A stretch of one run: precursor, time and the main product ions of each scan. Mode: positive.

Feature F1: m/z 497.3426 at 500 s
mzs = [73.057, 109.029, 139.036, 158.966, 169.045, 170.055, 185.044, 200.065, 202.071, 217.066, 218.072, 226.950, 230.953, 242.276, 303.257, 398.068, 414.103, 416.237, 417.277, 438.279, 441.243, 479.340, 480.368, 494.568, 495.296, 495.369, 495.571, 497.344]
intensities = [52, 59, 235, 47, 115, 139, 49, 188, 52, 124, 47, 188, 52, 51, 55, 48, 54, 55, 61, 52, 54, 79, 52, 436, 86, 55, 346, 999]

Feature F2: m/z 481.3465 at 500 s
mzs = [111.117, 135.052, 162.078, 173.134, 184.130, 209.930, 249.214, 276.944, 288.929, 315.156, 320.099, 343.282, 346.924, 354.109, 354.798, 374.262, 375.221, 392.279, 425.341, 438.281, 441.295, 441.757, 442.303, 444.335, 461.342, 470.728, 479.317, 481.349]
intensities = [85, 91, 93, 81, 117, 85, 77, 93, 125, 83, 95, 83, 127, 113, 113, 87, 91, 81, 83, 103, 999, 107, 161, 79, 129, 89, 119, 332]

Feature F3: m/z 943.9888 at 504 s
mzs = [111.045, 227.008, 370.218, 376.317, 405.112, 441.000, 441.301, 455.297, 521.242, 522.595, 523.134, 523.609, 524.589, 525.349, 527.241, 528.240, 528.899, 593.263, 695.174, 696.240, 797.771, 805.853, 840.268, 874.784, 879.671, 908.944, 940.979, 943.997]
intensities = [76, 73, 59, 60, 76, 76, 103, 60, 60, 177, 59, 59, 105, 88, 77, 73, 62, 63, 67, 70, 62, 65, 67, 62, 66, 60, 60, 999]

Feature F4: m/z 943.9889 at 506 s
mzs = [217.965, 226.948, 351.268, 398.211, 418.876, 425.194, 441.298, 442.306, 521.387, 522.599, 523.261, 523.596, 524.605, 555.290, 585.864, 588.551, 622.853, 687.674, 748.585, 817.581, 850.732, 860.158, 869.195, 872.020, 896.798, 934.895, 941.688, 943.993]
intensities = [96, 110, 81, 90, 78, 89, 87, 78, 103, 105, 89, 96, 80, 78, 81, 80, 92, 92, 80, 83, 90, 107, 89, 81, 94, 89, 80, 999]

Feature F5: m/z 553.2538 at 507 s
mzs = [95.083, 226.951, 229.929, 234.110, 235.146, 270.155, 277.086, 289.928, 342.839, 412.222, 415.027, 424.976, 441.298, 442.296, 443.303, 481.988, 507.797, 509.967, 510.024, 519.333, 527.962, 529.005, 529.490, 537.499, 540.503, 545.605, 551.388, 553.257]
intensities = [126, 133, 111, 97, 111, 105, 97, 109, 99, 105, 107, 99, 787, 212, 122, 107, 118, 221, 116, 99, 101, 151, 103, 107, 111, 151, 137, 999]

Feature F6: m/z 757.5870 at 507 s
mzs = [91.116, 128.155, 158.961, 165.112, 172.062, 220.931, 226.966, 280.033, 291.119, 301.185, 312.084, 315.160, 339.279, 340.288, 378.141, 402.744, 405.148, 441.295, 442.296, 443.307, 457.031, 470.210, 547.252, 569.726, 596.273, 642.776, 649.561, 736.442]
intensities = [64, 52, 60, 56, 53, 63, 73, 52, 57, 65, 88, 88, 112, 92, 65, 60, 55, 999, 318, 81, 56, 56, 67, 63, 59, 63, 72, 53]

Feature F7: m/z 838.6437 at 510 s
mzs = [122.057, 134.166, 158.966, 207.155, 226.951, 250.208, 264.198, 277.212, 278.195, 290.209, 293.231, 297.102, 301.185, 349.159, 416.212, 420.345, 421.263, 421.344, 441.299, 442.295, 467.348, 562.263, 597.756, 703.227, 704.875, 722.876, 751.725, 769.390]
intensities = [75, 76, 91, 73, 154, 78, 66, 70, 111, 513, 69, 67, 73, 70, 79, 999, 66, 272, 350, 168, 75, 66, 66, 70, 69, 66, 75, 70]

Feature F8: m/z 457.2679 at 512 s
mzs = [171.027, 177.090, 189.070, 214.922, 215.121, 243.929, 249.925, 251.046, 252.177, 293.288, 305.898, 309.249, 320.869, 356.018, 364.735, 370.876, 372.857, 375.722, 376.313, 385.676, 393.929, 397.175, 415.226, 447.785, 455.271, 455.330, 455.751, 457.272]
intensities = [106, 99, 80, 86, 76, 101, 93, 89, 75, 76, 76, 106, 84, 86, 102, 84, 86, 97, 132, 110, 95, 84, 106, 121, 112, 190, 89, 999]

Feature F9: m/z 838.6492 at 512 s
mzs = [136.067, 158.962, 188.130, 207.153, 226.955, 227.950, 245.860, 278.210, 289.186, 290.208, 300.209, 304.226, 316.070, 331.266, 355.267, 402.351, 407.226, 420.343, 421.349, 422.244, 422.907, 441.295, 442.302, 631.486, 736.760, 748.803, 831.435, 834.462]
intensities = [126, 81, 86, 71, 140, 76, 108, 130, 76, 475, 88, 81, 91, 83, 74, 99, 81, 999, 384, 74, 94, 403, 79, 94, 77, 96, 74, 74]

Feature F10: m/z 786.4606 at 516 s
mzs = [226.861, 297.175, 322.297, 325.161, 334.201, 339.281, 350.231, 350.891, 364.246, 365.265, 367.870, 423.251, 430.902, 441.295, 457.198, 459.234, 461.233, 469.243, 470.242, 471.356, 504.296, 599.364, 608.830, 618.306, 638.775, 703.903, 715.958, 786.468]
intensities = [58, 56, 53, 62, 55, 72, 108, 49, 53, 58, 55, 54, 52, 56, 50, 108, 49, 90, 59, 92, 62, 56, 62, 49, 50, 60, 62, 999]

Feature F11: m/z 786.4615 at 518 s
mzs = [227.966, 235.141, 260.896, 264.208, 298.986, 315.176, 339.166, 339.289, 340.283, 350.225, 365.132, 366.132, 369.282, 378.897, 423.236, 447.196, 448.236, 453.257, 472.349, 480.286, 485.118, 613.349, 671.739, 687.190, 699.338, 729.442, 784.582, 786.467]
intensities = [70, 84, 75, 100, 92, 72, 147, 114, 70, 122, 147, 70, 72, 79, 89, 79, 84, 87, 75, 79, 100, 99, 80, 72, 74, 97, 74, 999]

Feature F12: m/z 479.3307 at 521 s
mzs = [251.996, 288.861, 306.849, 326.667, 362.958, 364.894, 400.131, 440.277, 441.300, 441.937, 442.297, 442.359, 446.283, 463.319, 476.320, 479.333]
intensities = [95, 53, 68, 71, 85, 61, 54, 56, 608, 58, 106, 59, 77, 44, 56, 999]

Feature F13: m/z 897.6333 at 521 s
mzs = [226.951, 227.953, 253.135, 306.923, 320.053, 340.169, 441.295, 466.948, 479.193, 479.334, 480.338, 480.835, 481.346, 482.163, 494.323, 823.362]
intensities = [25, 22, 22, 22, 21, 24, 111, 22, 36, 999, 186, 22, 83, 20, 21, 21]

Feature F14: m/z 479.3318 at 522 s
mzs = [179.138, 195.123, 235.046, 256.067, 272.785, 283.179, 315.165, 336.946, 346.872, 355.334, 368.282, 371.176, 395.245, 397.118, 401.235, 404.823, 414.273, 435.271, 441.192, 441.234, 441.298, 441.820, 442.295, 450.966, 457.150, 463.331, 477.345, 479.334]
intensities = [15, 14, 17, 14, 20, 14, 15, 18, 16, 16, 20, 14, 16, 14, 20, 15, 14, 15, 18, 14, 166, 16, 41, 14, 17, 15, 23, 999]

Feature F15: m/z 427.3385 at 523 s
mzs = [158.963, 184.949, 197.169, 220.940, 222.036, 226.955, 287.189, 288.922, 290.192, 312.081, 314.691, 368.164, 427.339]
intensities = [89, 76, 70, 89, 68, 115, 81, 70, 78, 66, 106, 93, 999]

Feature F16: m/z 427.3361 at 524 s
mzs = [133.100, 151.007, 161.018, 217.102, 220.941, 226.813, 226.949, 243.106, 268.989, 288.926, 351.996, 404.499, 407.358, 411.357, 424.242, 425.285, 425.388, 427.340]
intensities = [50, 63, 68, 49, 60, 75, 93, 50, 76, 123, 70, 97, 53, 49, 56, 55, 56, 999]

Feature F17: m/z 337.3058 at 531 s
mzs = [95.046, 111.117, 133.986, 139.147, 141.164, 153.128, 153.160, 157.154, 167.180, 171.188, 177.098, 184.046, 195.045, 217.198, 253.298, 259.130, 276.215, 285.230, 294.230, 295.199, 295.235, 297.312, 304.743, 317.214, 324.728, 335.228, 335.257, 337.308]
intensities = [62, 62, 68, 68, 71, 67, 68, 64, 65, 64, 75, 75, 79, 72, 64, 65, 68, 75, 73, 165, 64, 71, 80, 64, 64, 65, 68, 999]

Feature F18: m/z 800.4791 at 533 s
mzs = [216.920, 224.093, 226.952, 242.945, 270.967, 339.169, 340.206, 364.243, 365.250, 379.300, 381.300, 382.304, 383.314, 387.261, 394.221, 437.199, 441.296, 442.296, 443.308, 459.222, 460.223, 484.837, 613.336, 630.776, 720.876, 775.048, 784.659, 800.481]
intensities = [20, 20, 48, 21, 21, 75, 22, 27, 36, 24, 93, 35, 60, 24, 22, 31, 218, 63, 36, 50, 44, 21, 46, 21, 28, 22, 21, 999]

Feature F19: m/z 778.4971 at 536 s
mzs = [106.954, 160.136, 198.084, 223.137, 238.909, 264.231, 265.234, 292.227, 293.229, 324.246, 350.894, 357.145, 455.251, 463.753, 503.758, 503.834, 559.351, 560.354, 591.379, 592.382, 619.376, 620.384, 660.927, 737.819, 746.474, 747.474, 748.479, 778.502]
intensities = [115, 85, 104, 88, 85, 599, 200, 147, 81, 279, 103, 87, 90, 99, 94, 92, 345, 198, 838, 179, 999, 389, 83, 90, 693, 500, 193, 764]

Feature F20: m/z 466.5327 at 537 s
mzs = [105.131, 127.149, 128.954, 226.960, 235.146, 236.932, 242.299, 255.847, 262.931, 268.134, 281.687, 299.843, 305.279, 307.875, 315.851, 331.919, 337.308, 353.268, 382.232, 400.326, 400.872, 401.297, 402.322, 418.766, 438.254, 441.221, 464.259, 466.535]
intensities = [80, 85, 80, 71, 79, 77, 72, 72, 64, 74, 72, 87, 69, 90, 68, 71, 68, 124, 71, 74, 71, 72, 76, 71, 68, 87, 68, 999]

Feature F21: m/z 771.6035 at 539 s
mzs = [95.986, 158.968, 184.070, 187.091, 208.030, 226.947, 315.232, 353.255, 356.201, 356.284, 356.897, 430.915, 441.295, 442.302, 443.299, 444.304, 470.218, 485.292, 498.714, 498.892, 515.328, 528.972, 566.892, 569.360, 602.324, 634.872, 640.304, 732.492]
intensities = [72, 92, 65, 77, 67, 259, 67, 63, 109, 111, 143, 69, 999, 342, 77, 79, 79, 85, 67, 70, 72, 67, 77, 85, 69, 90, 70, 67]

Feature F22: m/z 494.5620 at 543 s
mzs = [165.087, 200.864, 201.842, 220.943, 226.956, 238.123, 242.280, 282.178, 288.922, 305.164, 343.197, 344.932, 371.993, 428.846, 447.200, 491.363, 492.564, 494.567]
intensities = [39, 43, 41, 44, 102, 37, 44, 37, 34, 40, 43, 50, 46, 42, 36, 39, 40, 999]

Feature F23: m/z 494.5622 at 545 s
mzs = [131.083, 145.098, 181.120, 194.082, 196.089, 226.948, 263.135, 270.311, 272.894, 288.924, 362.192, 362.925, 374.208, 379.819, 397.941, 404.755, 415.307, 422.199, 430.311, 433.276, 438.287, 449.315, 453.324, 455.033, 455.314, 475.325, 491.332, 494.563]
intensities = [30, 29, 36, 36, 29, 53, 30, 34, 33, 124, 33, 35, 31, 38, 32, 27, 30, 28, 28, 30, 43, 29, 27, 33, 28, 33, 27, 999]

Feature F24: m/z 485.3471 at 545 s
mzs = [169.082, 195.101, 205.115, 214.170, 226.951, 235.168, 255.277, 351.219, 352.892, 356.029, 384.247, 395.890, 405.348, 419.165, 427.294, 437.180, 439.330, 441.295, 442.297, 442.665, 443.291, 453.426, 468.321, 482.303, 482.569, 482.801, 483.324, 485.346]
intensities = [88, 74, 85, 78, 60, 76, 95, 69, 110, 62, 74, 79, 88, 81, 81, 76, 72, 999, 414, 64, 129, 64, 66, 72, 62, 62, 109, 179]

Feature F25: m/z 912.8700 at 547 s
mzs = [185.058, 202.102, 227.950, 298.879, 299.867, 305.780, 336.935, 362.940, 424.902, 434.669, 441.292, 442.363, 493.474, 494.564, 494.682, 495.235, 495.363, 495.570, 496.366, 497.375, 497.431, 498.905, 546.819, 767.029, 776.817, 808.392, 867.828, 905.629]
intensities = [87, 73, 77, 77, 84, 75, 75, 168, 89, 77, 162, 80, 75, 463, 87, 175, 999, 494, 423, 126, 97, 75, 93, 91, 78, 78, 109, 77]

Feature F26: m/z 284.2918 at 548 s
mzs = [76.000, 116.972, 121.100, 130.118, 131.130, 131.925, 141.851, 163.154, 175.156, 192.013, 209.794, 216.931, 224.215, 241.083, 241.142, 243.233, 250.268, 260.969, 264.927, 265.258, 270.306, 275.233, 276.807, 282.275, 284.295]
intensities = [24, 26, 22, 20, 22, 18, 19, 19, 26, 18, 20, 17, 17, 19, 18, 26, 24, 30, 26, 23, 18, 22, 20, 28, 999]

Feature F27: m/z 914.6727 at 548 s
mzs = [185.040, 203.054, 226.747, 226.952, 251.153, 296.890, 315.158, 335.067, 346.398, 360.440, 381.225, 381.267, 404.287, 405.765, 441.292, 483.322, 493.293, 494.562, 495.364, 495.565, 496.368, 496.578, 497.366, 557.191, 709.092, 830.694, 860.519, 890.217]
intensities = [47, 38, 38, 39, 38, 38, 38, 38, 41, 39, 38, 66, 42, 47, 206, 40, 42, 509, 999, 197, 320, 101, 86, 40, 38, 42, 38, 49]

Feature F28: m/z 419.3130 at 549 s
mzs = [124.013, 127.150, 138.833, 145.948, 149.022, 150.028, 167.039, 168.040, 173.136, 235.253, 275.167, 276.175, 289.223, 293.172, 340.224, 351.894, 353.304, 354.314]
intensities = [62, 157, 61, 52, 999, 126, 41, 52, 52, 62, 132, 53, 50, 46, 48, 52, 48, 57]

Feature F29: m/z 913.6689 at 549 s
mzs = [158.967, 226.948, 259.169, 356.104, 365.073, 390.078, 413.261, 441.297, 442.302, 443.297, 494.270, 494.566, 495.276, 495.364, 495.565, 496.257, 496.366, 496.569, 497.374, 522.606, 659.500, 668.733, 683.067, 689.967, 692.767, 854.882, 858.739, 862.693]
intensities = [56, 91, 44, 45, 53, 57, 47, 145, 114, 44, 44, 374, 43, 999, 465, 61, 238, 60, 113, 48, 46, 49, 44, 52, 46, 57, 44, 51]

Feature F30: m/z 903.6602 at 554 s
mzs = [70.889, 226.952, 289.917, 301.178, 314.176, 344.818, 379.327, 405.998, 441.299, 442.289, 443.302, 455.114, 485.043, 485.153, 485.275, 485.360, 486.360, 487.374, 508.281, 528.314, 566.875, 569.038, 628.846, 775.985, 778.277, 811.004, 834.100, 838.550]
intensities = [53, 165, 48, 49, 59, 51, 46, 46, 260, 71, 45, 46, 45, 61, 45, 999, 577, 76, 55, 48, 45, 53, 49, 49, 55, 45, 54, 51]

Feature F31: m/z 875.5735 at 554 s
mzs = [224.185, 226.955, 227.956, 305.095, 308.801, 333.095, 336.917, 368.172, 414.788, 441.298, 442.302, 455.274, 455.321, 456.328, 457.269, 458.274, 459.269, 460.289, 485.378, 519.339, 522.156, 540.308, 659.501, 717.242, 807.555, 822.711, 833.416, 835.365]
intensities = [84, 117, 82, 91, 93, 82, 76, 80, 78, 117, 138, 204, 175, 181, 999, 212, 103, 154, 93, 91, 86, 105, 84, 113, 80, 99, 87, 84]

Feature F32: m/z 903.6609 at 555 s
mzs = [220.940, 226.947, 288.918, 338.369, 359.217, 362.928, 363.144, 369.268, 402.188, 441.293, 467.546, 481.560, 483.265, 485.358, 486.363, 486.513, 487.367, 499.137, 515.170, 526.266, 560.848, 699.305, 770.844, 843.820, 843.861, 846.077, 890.526, 903.653]
intensities = [61, 90, 55, 63, 68, 119, 61, 66, 66, 63, 61, 137, 58, 999, 323, 84, 70, 57, 74, 73, 60, 58, 63, 68, 74, 71, 66, 58]

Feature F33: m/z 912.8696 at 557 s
mzs = [143.069, 158.971, 226.952, 234.125, 238.946, 252.907, 269.959, 292.901, 301.175, 356.096, 393.873, 441.304, 494.562, 495.362, 495.563, 496.366, 496.572, 497.568, 517.028, 534.135, 541.252, 602.364, 612.253, 684.535, 774.932, 822.734, 839.345, 886.959]
intensities = [66, 72, 99, 69, 66, 74, 89, 64, 71, 72, 66, 146, 999, 296, 359, 107, 115, 66, 67, 66, 92, 66, 66, 74, 72, 109, 69, 74]

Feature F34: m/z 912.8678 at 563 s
mzs = [83.064, 158.960, 289.897, 335.169, 369.276, 430.909, 441.303, 442.290, 469.247, 493.460, 494.563, 495.272, 495.310, 495.373, 495.564, 497.246, 497.420, 498.897, 528.986, 533.666, 566.893, 644.740, 686.781, 686.933, 713.365, 885.691, 910.331, 910.635]
intensities = [64, 64, 62, 81, 69, 81, 143, 107, 75, 62, 999, 67, 61, 120, 376, 80, 67, 64, 83, 64, 70, 61, 72, 67, 64, 64, 65, 67]

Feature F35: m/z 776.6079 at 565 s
mzs = [104.980, 158.963, 184.079, 216.917, 226.947, 228.949, 288.928, 309.698, 315.157, 329.841, 355.276, 358.306, 359.304, 437.105, 437.917, 440.286, 441.171, 441.296, 442.302, 443.301, 444.306, 444.682, 448.295, 488.833, 508.779, 515.373, 690.276, 708.966]
intensities = [70, 51, 37, 42, 88, 41, 77, 36, 92, 37, 40, 204, 47, 38, 43, 38, 43, 999, 465, 108, 56, 36, 36, 38, 40, 38, 43, 53]

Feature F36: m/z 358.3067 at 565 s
mzs = [90.981, 95.085, 112.058, 132.092, 153.057, 187.067, 231.108, 238.870, 249.255, 250.848, 255.236, 267.259, 271.111, 288.920, 289.921, 292.002, 300.771, 304.223, 305.140, 329.205, 332.917, 338.343, 339.736, 341.302, 345.798, 355.281, 356.281, 358.309]
intensities = [50, 48, 34, 33, 33, 35, 40, 32, 41, 39, 52, 37, 37, 210, 32, 35, 43, 34, 53, 32, 42, 33, 46, 63, 37, 75, 51, 999]

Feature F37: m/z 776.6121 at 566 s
mzs = [158.971, 173.013, 220.937, 226.953, 287.948, 331.252, 355.278, 358.313, 359.309, 360.312, 361.250, 362.264, 367.008, 400.295, 440.954, 441.297, 441.853, 442.184, 442.298, 443.311, 444.153, 514.944, 519.163, 558.836, 584.708, 643.573, 732.768, 774.522]
intensities = [31, 28, 33, 134, 31, 29, 52, 146, 108, 33, 37, 27, 27, 29, 29, 999, 33, 32, 527, 68, 28, 28, 29, 31, 29, 27, 28, 50]

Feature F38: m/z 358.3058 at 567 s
mzs = [105.068, 130.073, 189.008, 220.934, 226.954, 228.098, 242.892, 252.170, 267.268, 288.920, 291.122, 292.911, 292.962, 293.211, 295.284, 298.745, 300.202, 310.876, 319.847, 328.209, 348.234, 352.739, 352.851, 355.272, 356.164, 356.239, 356.278, 358.307]
intensities = [54, 48, 42, 131, 53, 43, 55, 53, 41, 168, 55, 43, 45, 48, 40, 43, 42, 54, 50, 42, 55, 43, 42, 69, 42, 56, 95, 999]

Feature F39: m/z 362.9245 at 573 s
mzs = [125.037, 142.050, 158.964, 192.087, 226.953, 226.991, 227.953, 228.955, 229.995, 250.885, 286.313, 293.207, 321.036, 330.195, 330.760, 343.289, 360.239, 360.304, 361.143, 361.191, 361.234]
intensities = [69, 63, 686, 74, 999, 65, 90, 80, 63, 70, 47, 74, 74, 65, 101, 78, 379, 74, 76, 45, 184]

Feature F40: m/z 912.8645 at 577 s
mzs = [226.948, 288.908, 344.721, 362.929, 378.904, 415.266, 437.159, 441.281, 441.311, 489.701, 491.323, 492.457, 493.173, 494.562, 495.569, 496.077, 496.317, 496.569, 497.595, 508.680, 656.779, 727.325, 755.566, 830.643, 843.508, 854.917, 868.848, 910.421]
intensities = [199, 76, 73, 78, 82, 71, 78, 71, 119, 97, 80, 71, 108, 999, 445, 69, 82, 199, 80, 89, 71, 89, 75, 71, 75, 71, 99, 75]

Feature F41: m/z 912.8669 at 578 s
mzs = [138.053, 192.060, 226.948, 253.715, 255.958, 257.313, 277.178, 298.786, 362.256, 379.323, 382.259, 430.914, 441.291, 458.270, 493.421, 493.894, 494.565, 495.566, 496.580, 497.574, 558.211, 629.382, 634.927, 641.166, 704.869, 756.781, 846.545, 860.747]
intensities = [54, 60, 62, 64, 51, 44, 51, 44, 66, 44, 66, 48, 85, 59, 52, 45, 999, 500, 120, 86, 48, 57, 62, 54, 51, 48, 47, 49]

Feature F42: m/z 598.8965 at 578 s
mzs = [134.092, 136.058, 158.960, 226.953, 277.152, 299.230, 300.201, 307.177, 338.365, 366.413, 397.996, 430.913, 473.686, 524.614, 554.755, 555.337, 573.995, 587.401, 595.913, 596.426, 596.905, 597.045, 597.371, 598.902]
intensities = [137, 125, 148, 253, 154, 114, 122, 139, 145, 120, 100, 111, 105, 102, 120, 102, 117, 114, 114, 137, 131, 137, 114, 999]

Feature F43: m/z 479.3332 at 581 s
mzs = [126.867, 137.082, 221.138, 239.144, 249.262, 283.933, 288.266, 323.882, 345.166, 385.243, 398.326, 402.177, 409.324, 414.136, 415.064, 436.273, 439.269, 440.290, 441.296, 442.300, 447.790, 477.404]
intensities = [52, 62, 60, 59, 59, 48, 49, 39, 55, 83, 53, 49, 40, 42, 41, 48, 42, 46, 999, 140, 66, 45]

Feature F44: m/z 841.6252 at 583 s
mzs = [141.183, 158.967, 226.873, 226.953, 228.973, 288.919, 350.131, 362.914, 420.691, 423.316, 432.916, 441.296, 442.300, 443.300, 444.753, 501.916, 502.527, 566.897, 567.870, 569.014, 634.869, 635.884, 702.846, 702.876, 718.372, 770.860, 796.698, 839.669]
intensities = [51, 46, 67, 154, 72, 87, 55, 81, 50, 51, 77, 999, 396, 122, 48, 46, 49, 61, 53, 55, 67, 46, 111, 134, 46, 47, 49, 50]

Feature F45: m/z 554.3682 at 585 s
mzs = [177.114, 211.119, 243.180, 347.239, 441.297, 441.473, 442.302, 443.281, 443.797, 468.813, 478.525, 485.017, 489.320, 519.028, 520.988, 527.987, 536.514, 537.992, 539.485, 541.489, 543.875, 551.484, 551.639, 551.905, 552.382, 552.580, 552.698, 554.371]
intensities = [45, 39, 39, 36, 342, 38, 113, 50, 39, 39, 39, 45, 43, 36, 41, 37, 36, 42, 39, 42, 75, 38, 51, 70, 80, 67, 67, 999]

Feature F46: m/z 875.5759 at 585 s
mzs = [192.002, 226.954, 242.923, 291.115, 332.827, 364.214, 375.159, 388.237, 424.890, 430.895, 441.297, 442.303, 453.292, 455.304, 457.273, 458.278, 458.356, 459.274, 459.395, 460.268, 461.309, 518.805, 634.872, 722.481, 808.597, 810.364, 810.755, 873.625]
intensities = [72, 97, 57, 49, 52, 59, 72, 78, 57, 65, 164, 85, 89, 147, 999, 575, 65, 120, 70, 80, 55, 57, 64, 59, 55, 50, 53, 91]

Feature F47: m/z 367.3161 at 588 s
mzs = [130.023, 131.087, 186.026, 209.019, 209.195, 220.931, 301.208, 306.379, 347.254, 367.318]
intensities = [46, 56, 46, 72, 70, 47, 61, 56, 56, 999]

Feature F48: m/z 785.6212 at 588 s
mzs = [226.945, 315.155, 367.317, 368.304, 441.296, 442.301, 443.304, 505.897]
intensities = [26, 34, 120, 24, 999, 195, 48, 21]

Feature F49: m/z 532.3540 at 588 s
mzs = [137.054, 232.207, 236.134, 252.095, 290.165, 314.741, 319.911, 334.954, 351.712, 392.315, 395.222, 430.914, 461.314, 463.043, 465.242, 467.370, 472.773, 483.545, 489.327, 493.236, 521.360, 521.856, 529.569, 529.875, 530.376, 530.526, 530.572, 532.357]
intensities = [63, 63, 77, 72, 69, 98, 74, 90, 93, 93, 77, 74, 65, 72, 74, 76, 70, 65, 65, 77, 111, 104, 84, 76, 77, 130, 77, 999]

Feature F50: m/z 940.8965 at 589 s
mzs = [158.967, 226.955, 242.920, 362.966, 400.829, 428.286, 434.911, 441.296, 442.312, 466.880, 495.573, 498.284, 518.474, 520.370, 520.574, 520.615, 522.320, 522.595, 523.595, 524.606, 524.829, 525.381, 536.766, 604.844, 733.658, 828.259, 835.544, 896.698]
intensities = [54, 77, 45, 58, 43, 42, 50, 43, 41, 69, 46, 62, 45, 44, 115, 41, 44, 999, 308, 75, 52, 56, 47, 54, 47, 44, 45, 44]

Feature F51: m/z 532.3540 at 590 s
mzs = [177.111, 184.889, 194.023, 223.102, 226.954, 231.159, 233.133, 236.121, 254.146, 302.825, 302.977, 304.184, 351.260, 395.237, 404.263, 430.910, 453.803, 455.314, 492.997, 495.851, 500.000, 521.368, 522.865, 529.366, 529.416, 529.882, 530.434, 532.358]
intensities = [87, 83, 90, 81, 126, 75, 112, 79, 77, 90, 83, 77, 75, 96, 75, 77, 120, 87, 106, 85, 77, 77, 102, 85, 104, 171, 90, 999]

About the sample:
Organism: Cyanobacteria
Instrument: maXis
Preparation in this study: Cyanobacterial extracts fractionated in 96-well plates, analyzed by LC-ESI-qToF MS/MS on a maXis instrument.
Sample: method: LC-ESI-qToF MS/MS, maXis
Title: Cyanobacteria
Accession: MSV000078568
